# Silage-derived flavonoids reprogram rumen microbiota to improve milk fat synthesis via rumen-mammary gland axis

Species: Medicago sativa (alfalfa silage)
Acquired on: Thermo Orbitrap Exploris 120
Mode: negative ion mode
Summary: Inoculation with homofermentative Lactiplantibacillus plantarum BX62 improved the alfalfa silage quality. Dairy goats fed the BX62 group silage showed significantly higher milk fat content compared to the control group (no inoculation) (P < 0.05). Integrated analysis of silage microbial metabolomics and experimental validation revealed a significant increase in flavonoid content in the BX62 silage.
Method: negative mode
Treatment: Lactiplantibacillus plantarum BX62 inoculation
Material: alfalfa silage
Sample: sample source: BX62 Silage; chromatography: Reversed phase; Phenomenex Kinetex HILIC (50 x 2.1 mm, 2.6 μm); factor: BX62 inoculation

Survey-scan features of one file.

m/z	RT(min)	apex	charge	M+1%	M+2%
320.2145	3.15	2.5e6	-	-	-
387.1067	3.15	1.9e6	-	-	-
242.1023	3.15	1.7e6	-	-	-
561.2178	3.15	1.5e6	-	-	-
449.1639	3.15	1.4e6	-	-	-
375.2006	3.15	1.4e6	-	-	-
615.2404	3.15	1.3e6	-	-	-
371.1330	3.15	1.1e6	-	-	-
377.1708	3.15	1.0e6	-	-	-
339.1220	3.16	5.9e6	1	25	-
327.1223	3.16	4.4e6	1	23	-
1018.2012	3.16	3.9e6	2	97	-
477.1018	3.16	3.7e6	1	29	-
417.1537	3.16	2.6e6	-	-	-
400.0700	3.16	2.0e6	2	48	-
307.1300	3.16	1.5e6	-	-	-
842.1701	3.16	1.5e6	2	112	-
391.0653	3.16	4.1e6	2	41	-
681.1710	3.16	3.1e6	2	76	-
300.1436	3.16	2.9e6	-	-	-
120.0119	3.16	2.8e6	-	-	-
285.1331	3.16	2.0e6	-	-	-
95.2429	3.16	1.9e6	-	-	-
265.1198	3.16	1.8e6	-	-	-
857.6766	3.16	1.7e6	-	-	-
421.0931	3.16	1.7e6	-	-	-
541.1574	3.16	1.3e6	-	-	-
445.1332	3.16	1.3e6	2	49	-
330.1544	3.16	1.2e6	-	-	-
312.1226	3.16	1.2e6	-	-	-
649.1747	3.16	1.2e6	-	-	-
533.1855	3.16	9.8e5	-	-	-
930.1855	3.17	6.2e6	2	97	-
341.1377	3.17	5.0e6	1	17	-
1003.6974	3.17	3.8e6	2	191	-
517.1902	3.17	3.3e6	1	31	-
144.0447	3.17	2.9e6	-	-	-
667.1851	3.17	2.8e6	1	36	-
843.1988	3.17	2.7e6	1	44	-
424.2172	3.17	2.4e6	-	-	-
680.1646	3.17	2.1e6	2	56	-
389.1441	3.17	2.0e6	-	-	-
635.1593	3.17	1.8e6	-	-	-
273.1232	3.17	1.6e6	-	-	-
315.1436	3.17	1.5e6	-	-	-
211.1328	3.17	1.4e6	-	-	-
808.2110	3.17	1.3e6	2	96	-
525.1050	3.17	1.1e6	-	-	-
246.0762	3.17	1.1e6	-	-	-
1053.2464	3.17	9.6e5	-	-	-
451.0652	3.17	6.3e6	1	27	-
289.1643	3.17	4.9e6	1	14	-
915.1801	3.17	4.3e6	2	78	-
247.1539	3.17	3.1e6	-	-	-
783.1382	3.17	2.4e6	1	43	-
643.2375	3.17	1.6e6	-	-	-
319.1750	3.17	1.5e6	-	-	-
417.1170	3.17	1.3e6	-	-	-
769.1585	3.17	1.1e6	-	-	-
436.1630	3.17	1.1e6	-	-	-
333.1547	3.17	9.5e5	-	-	-
91.0549	3.18	5.2e6	-	-	-
793.2065	3.18	3.9e6	2	102	-
299.0545	3.18	3.4e6	-	-	-
393.0811	3.18	3.2e6	-	-	-
619.1930	3.18	2.8e6	1	49	-
811.3129	3.18	2.8e6	1	51	-
391.1602	3.18	2.8e6	-	-	-
135.0445	3.18	2.4e6	-	-	-
295.0809	3.18	2.2e6	-	-	-
725.1436	3.18	1.9e6	2	79	-
461.1800	3.18	1.6e6	-	-	-
435.2945	3.18	1.2e6	-	-	-
325.1279	3.18	1.1e6	-	-	-
279.1226	3.18	1.1e6	-	-	-
377.1444	3.18	1.1e6	-	-	-
609.1502	3.18	1.0e6	-	-	-
892.2477	3.18	9.9e5	-	-	-
778.2009	3.18	3.3e6	2	77	-
506.2126	3.18	1.5e6	-	-	-
475.1570	3.18	1.4e6	-	-	-
799.1688	3.19	6.6e6	1	37	-
615.1900	3.19	3.4e6	1	36	-
263.0549	3.19	3.4e6	-	-	-
988.1907	3.19	2.9e6	2	96	-
703.1332	3.19	2.9e6	-	-	-
360.2095	3.19	2.6e6	-	-	-
527.2109	3.19	2.3e6	-	-	-
307.0917	3.19	1.6e6	-	-	-
209.0809	3.19	1.3e6	-	-	-
796.1979	3.19	1.2e6	-	-	-
630.2437	3.20	5.7e6	1	43	-
678.1650	3.20	5.1e6	1	36	-
259.1538	3.20	3.0e6	-	-	-
314.6180	3.20	2.3e6	2	45	-
779.2884	3.20	2.3e6	1	42	-
350.1442	3.20	1.7e6	-	-	-
511.1151	3.20	6.8e6	2	47	-
387.0734	3.20	6.4e6	1	27	-
575.3052	3.20	5.5e6	1	31	-
227.1278	3.20	5.3e6	1	19	-
553.2063	3.20	4.4e6	-	-	-
421.0549	3.20	4.2e6	1	25	-
331.2111	3.20	3.9e6	-	-	-
475.0865	3.20	3.6e6	1	24	-
577.2378	3.20	3.4e6	1	29	-
143.0706	3.20	2.5e6	-	-	-
309.1315	3.20	2.0e6	-	-	-
975.1911	3.20	2.0e6	-	-	-
269.1381	3.20	1.9e6	-	-	-
319.0448	3.20	1.8e6	-	-	-
401.1229	3.20	1.4e6	-	-	-
223.1078	3.20	1.3e6	-	-	-
613.2819	3.20	1.3e6	-	-	-
307.1665	3.20	1.2e6	-	-	-
333.1181	3.20	1.0e6	-	-	-
763.1958	3.20	9.7e5	-	-	-
437.0497	3.21	5.7e6	1	25	-
311.1486	3.21	4.1e6	-	-	-
262.0710	3.21	2.9e6	-	-	-
617.2795	3.21	2.1e6	2	57	-
706.3203	3.21	1.7e6	2	80	-
522.1840	3.21	1.6e6	-	-	-
284.1488	3.21	1.4e6	-	-	-
271.1900	3.21	1.3e6	-	-	-
973.6881	3.21	1.1e6	-	-	-
229.1072	3.21	1.1e6	-	-	-
613.2278	3.21	3.8e6	1	26	-
358.1490	3.21	2.5e6	-	-	-
313.1645	3.21	1.6e6	-	-	-
271.0601	3.21	1.4e6	-	-	-
450.1787	3.21	1.0e6	-	-	-
277.0825	3.21	9.9e5	-	-	-
455.1326	3.21	9.9e5	-	-	-
373.1485	3.22	6.6e6	1	21	-
197.1173	3.22	6.3e6	1	13	-
974.1883	3.22	5.7e6	-	-	-
406.0885	3.22	4.0e6	2	46	-
813.1874	3.22	2.9e6	1	43	-
307.0810	3.22	2.5e6	-	-	-
787.2056	3.22	2.4e6	1	45	-
509.1097	3.22	1.6e6	2	59	-
393.0990	3.22	1.4e6	-	-	-
328.1750	3.22	1.3e6	-	-	-
372.1648	3.22	1.0e6	-	-	-
293.1023	3.22	1.0e6	-	-	-
331.0449	3.22	9.6e5	-	-	-
496.1098	3.23	5.1e6	2	54	-
303.0893	3.23	3.2e6	-	-	-
258.1336	3.23	2.8e6	-	-	-
342.1538	3.23	1.6e6	-	-	-
839.3094	3.23	1.1e6	-	-	-
549.0870	3.23	9.6e5	-	-	-
621.1437	3.23	8.2e6	1	37	-
297.0636	3.23	7.7e6	1	10	-
392.1733	3.23	6.0e6	1	27	-
343.1532	3.23	4.5e6	1	27	-
900.1751	3.23	2.9e6	2	72	-
321.1176	3.23	2.4e6	-	-	-
316.1386	3.23	2.3e6	-	-	-
447.1640	3.23	2.0e6	1	40	-
343.0807	3.23	1.8e6	-	-	-
766.1888	3.23	1.4e6	-	-	-
385.0651	3.23	1.4e6	-	-	-
679.2590	3.23	1.3e6	-	-	-
483.1399	3.23	1.2e6	-	-	-
347.1698	3.23	1.1e6	-	-	-
827.6663	3.23	1.0e6	-	-	-
540.1971	3.23	1.0e6	-	-	-
273.1694	3.24	4.1e6	-	-	-
216.1231	3.24	4.0e6	-	-	-
225.1122	3.24	3.9e6	-	-	-
294.1333	3.24	3.7e6	-	-	-
207.0653	3.24	2.0e6	-	-	-
363.2376	3.24	2.0e6	-	-	-
549.1956	3.24	2.0e6	-	-	-
132.0782	3.24	1.9e6	-	-	-
787.2781	3.24	1.8e6	1	55	-
619.1642	3.24	1.6e6	-	-	-
672.1489	3.24	1.5e6	2	70	-
544.2502	3.24	1.2e6	-	-	-
510.0987	3.24	1.2e6	-	-	-
91.9084	3.24	1.2e6	-	-	-
218.1469	3.24	1.1e6	-	-	-
279.0989	3.24	1.0e6	-	-	-
356.1693	3.24	1.0e6	-	-	-
407.0898	3.24	1.0e6	-	-	-
213.1122	3.24	1.0e6	-	-	-
559.2555	3.24	8.0e6	2	65	-
341.1012	3.24	5.8e6	1	21	-
275.1851	3.24	5.7e6	1	15	-
384.0756	3.24	5.3e6	2	41	-
399.1311	3.24	2.6e6	-	-	-
77.0392	3.24	2.0e6	-	-	-
493.1495	3.24	1.6e6	-	-	-
265.0707	3.24	1.5e6	-	-	-
967.2832	3.24	1.1e6	-	-	-
302.1591	3.24	1.1e6	-	-	-
71.2460	3.24	1.0e6	-	-	-
299.1486	3.25	3.1e6	-	-	-
